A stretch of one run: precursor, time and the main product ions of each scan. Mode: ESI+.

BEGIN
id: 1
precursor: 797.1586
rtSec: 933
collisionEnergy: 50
[84.081]=54
[95.060]=36
[110.071]=100
[120.081]=33
[340.148]=33
[344.861]=37
[531.584]=33
END

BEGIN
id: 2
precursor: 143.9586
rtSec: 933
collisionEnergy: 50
[40.994]=49
[45.012]=60
[72.081]=100
[95.116]=60
END

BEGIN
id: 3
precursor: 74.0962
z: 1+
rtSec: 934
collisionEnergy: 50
[46.065]=10
[74.096]=100
END

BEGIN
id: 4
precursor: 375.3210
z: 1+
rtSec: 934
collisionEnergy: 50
[54.435]=93
[66.354]=85
[86.471]=98
[139.811]=99
[267.616]=100
[360.061]=89
END

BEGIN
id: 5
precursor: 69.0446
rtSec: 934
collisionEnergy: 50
[40.690]=9
[42.434]=9
[66.989]=10
[69.045]=100
END

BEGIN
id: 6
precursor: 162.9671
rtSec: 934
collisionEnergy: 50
[43.077]=81
[69.820]=78
[86.223]=90
[93.070]=88
[115.695]=96
[131.999]=85
[159.117]=100
END

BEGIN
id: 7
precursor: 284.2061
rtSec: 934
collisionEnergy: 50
[80.290]=95
[90.954]=85
[148.815]=100
[242.861]=92
END

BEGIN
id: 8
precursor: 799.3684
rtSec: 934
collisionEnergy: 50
[84.081]=75
[110.071]=100
[129.103]=52
[523.722]=57
END

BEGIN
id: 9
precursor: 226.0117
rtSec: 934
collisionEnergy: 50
[73.903]=90
[107.852]=100
[137.000]=91
END

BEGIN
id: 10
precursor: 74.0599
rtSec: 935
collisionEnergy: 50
[46.065]=100
[74.060]=9
END

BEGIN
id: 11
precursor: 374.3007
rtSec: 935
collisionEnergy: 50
[78.354]=100
[81.471]=100
[138.915]=94
[210.411]=95
END

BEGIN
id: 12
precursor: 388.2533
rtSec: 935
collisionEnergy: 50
[98.091]=97
[117.381]=88
[129.791]=100
[175.766]=96
[192.294]=100
[199.932]=99
END

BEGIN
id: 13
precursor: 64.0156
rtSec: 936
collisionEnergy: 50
[41.741]=87
[50.616]=91
[51.143]=100
END

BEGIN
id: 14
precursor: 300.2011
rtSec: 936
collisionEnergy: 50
[108.549]=100
[130.111]=85
END

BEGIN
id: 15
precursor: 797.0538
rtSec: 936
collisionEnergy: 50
[84.080]=54
[86.096]=46
[96.868]=27
[110.071]=100
[120.081]=37
[129.103]=37
[285.142]=28
[306.997]=34
[682.032]=29
[792.513]=28
END

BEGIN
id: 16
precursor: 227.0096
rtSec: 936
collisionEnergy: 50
[54.839]=86
[63.055]=84
[68.161]=87
[87.963]=85
[130.911]=100
END

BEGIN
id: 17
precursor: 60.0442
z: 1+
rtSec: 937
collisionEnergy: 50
[42.034]=2
[43.018]=35
[48.906]=1
[60.044]=100
END

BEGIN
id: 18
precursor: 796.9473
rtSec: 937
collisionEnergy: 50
[413.691]=87
[545.974]=100
END

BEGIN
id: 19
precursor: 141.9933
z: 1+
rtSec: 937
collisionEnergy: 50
[51.335]=87
[118.968]=100
END

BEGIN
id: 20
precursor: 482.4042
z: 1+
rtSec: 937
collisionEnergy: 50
[158.843]=88
[177.997]=82
[191.827]=86
[353.996]=100
END

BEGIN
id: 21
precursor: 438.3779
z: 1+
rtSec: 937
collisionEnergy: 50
[73.049]=100
[188.966]=86
[217.915]=99
[228.069]=89
[386.869]=99
END

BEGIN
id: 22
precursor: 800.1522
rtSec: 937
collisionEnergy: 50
[122.868]=82
[246.062]=90
[264.934]=86
[425.415]=74
[660.206]=100
END

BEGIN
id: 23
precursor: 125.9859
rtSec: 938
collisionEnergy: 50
[52.274]=55
[56.163]=58
[84.960]=100
END

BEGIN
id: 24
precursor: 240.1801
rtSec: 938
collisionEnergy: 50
[56.485]=88
[70.227]=86
[70.974]=88
[91.206]=100
[94.965]=79
[157.755]=76
END

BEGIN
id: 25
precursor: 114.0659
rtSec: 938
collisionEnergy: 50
[44.049]=86
[72.081]=33
[109.950]=19
[114.066]=100
END

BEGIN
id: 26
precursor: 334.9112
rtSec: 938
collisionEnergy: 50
[69.993]=100
[96.967]=87
END

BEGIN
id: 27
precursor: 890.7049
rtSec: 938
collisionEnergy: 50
[110.071]=100
[120.081]=20
[129.102]=25
[556.103]=18
END

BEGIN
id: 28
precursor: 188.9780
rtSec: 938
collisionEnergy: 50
[46.083]=83
[50.023]=79
[75.024]=81
[106.259]=100
[112.581]=73
[113.185]=75
[165.028]=72
[170.336]=74
END

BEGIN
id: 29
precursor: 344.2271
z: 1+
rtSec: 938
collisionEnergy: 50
[70.583]=96
[94.749]=100
END

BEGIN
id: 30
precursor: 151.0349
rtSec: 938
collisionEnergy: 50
[42.176]=21
[45.034]=100
[66.752]=25
[80.898]=25
[86.992]=24
[107.214]=25
[108.665]=26
END

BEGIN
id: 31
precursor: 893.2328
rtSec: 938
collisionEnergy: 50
[110.071]=100
[257.485]=37
[270.055]=34
[698.556]=37
END

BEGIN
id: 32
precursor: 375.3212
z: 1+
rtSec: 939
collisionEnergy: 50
[53.236]=94
[55.744]=84
[70.445]=97
[97.170]=100
[190.249]=90
END

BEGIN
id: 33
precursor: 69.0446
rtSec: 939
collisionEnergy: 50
[56.904]=9
[69.045]=100
END

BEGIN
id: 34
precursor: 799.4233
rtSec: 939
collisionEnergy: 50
[610.529]=100
END

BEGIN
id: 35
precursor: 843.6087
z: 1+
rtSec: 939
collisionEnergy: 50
[110.071]=100
[120.081]=41
[129.102]=41
[147.109]=37
[154.063]=31
[263.962]=42
END

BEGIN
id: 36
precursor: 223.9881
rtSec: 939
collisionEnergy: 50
[63.726]=100
[128.322]=93
[133.193]=98
END

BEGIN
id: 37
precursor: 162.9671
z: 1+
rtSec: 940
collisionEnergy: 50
[61.028]=91
[123.631]=100
[157.075]=86
END

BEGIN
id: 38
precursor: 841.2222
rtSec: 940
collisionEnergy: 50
[101.124]=24
[110.071]=100
[279.729]=25
[309.960]=24
[720.949]=30
[792.091]=25
END

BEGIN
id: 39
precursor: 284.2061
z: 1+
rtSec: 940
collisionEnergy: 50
[82.491]=100
[125.593]=92
END

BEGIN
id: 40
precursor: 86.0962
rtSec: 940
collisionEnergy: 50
[55.739]=34
[86.096]=100
END

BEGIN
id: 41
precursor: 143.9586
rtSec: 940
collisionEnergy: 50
[43.009]=67
[49.359]=58
[64.184]=52
[72.081]=100
END

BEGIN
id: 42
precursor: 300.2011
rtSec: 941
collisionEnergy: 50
[57.428]=88
[257.300]=100
END

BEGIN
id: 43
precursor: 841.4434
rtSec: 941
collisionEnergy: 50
[497.708]=84
[640.461]=100
END

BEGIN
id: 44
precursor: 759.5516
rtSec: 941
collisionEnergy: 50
[449.444]=100
END

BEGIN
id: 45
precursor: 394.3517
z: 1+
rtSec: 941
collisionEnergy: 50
[84.538]=95
[118.463]=95
[137.234]=91
[179.689]=100
[216.294]=95
[298.574]=97
[351.383]=99
END

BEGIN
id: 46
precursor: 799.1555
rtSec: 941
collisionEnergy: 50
[86.097]=100
[102.015]=65
[110.072]=98
[173.811]=74
[370.972]=85
END

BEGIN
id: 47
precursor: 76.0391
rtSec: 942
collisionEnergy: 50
[40.478]=42
[41.391]=52
[41.981]=49
[72.014]=50
[76.039]=100
END

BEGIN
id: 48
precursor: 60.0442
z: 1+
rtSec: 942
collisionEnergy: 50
[42.034]=2
[43.018]=36
[54.929]=1
[60.044]=100
END

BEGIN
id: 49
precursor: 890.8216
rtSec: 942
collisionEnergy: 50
[406.342]=100
[420.846]=94
[580.109]=89
END

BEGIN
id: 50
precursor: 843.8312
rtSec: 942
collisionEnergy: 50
[92.675]=31
[102.467]=38
[110.071]=100
[129.103]=43
[231.381]=35
END

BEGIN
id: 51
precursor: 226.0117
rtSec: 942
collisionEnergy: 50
[56.656]=100
[61.658]=80
[61.823]=92
[63.637]=87
[67.873]=86
[126.550]=85
[169.551]=79
END

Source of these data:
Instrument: Thermo Orbitrap Exploris 240
Sample: run type: blank
Study: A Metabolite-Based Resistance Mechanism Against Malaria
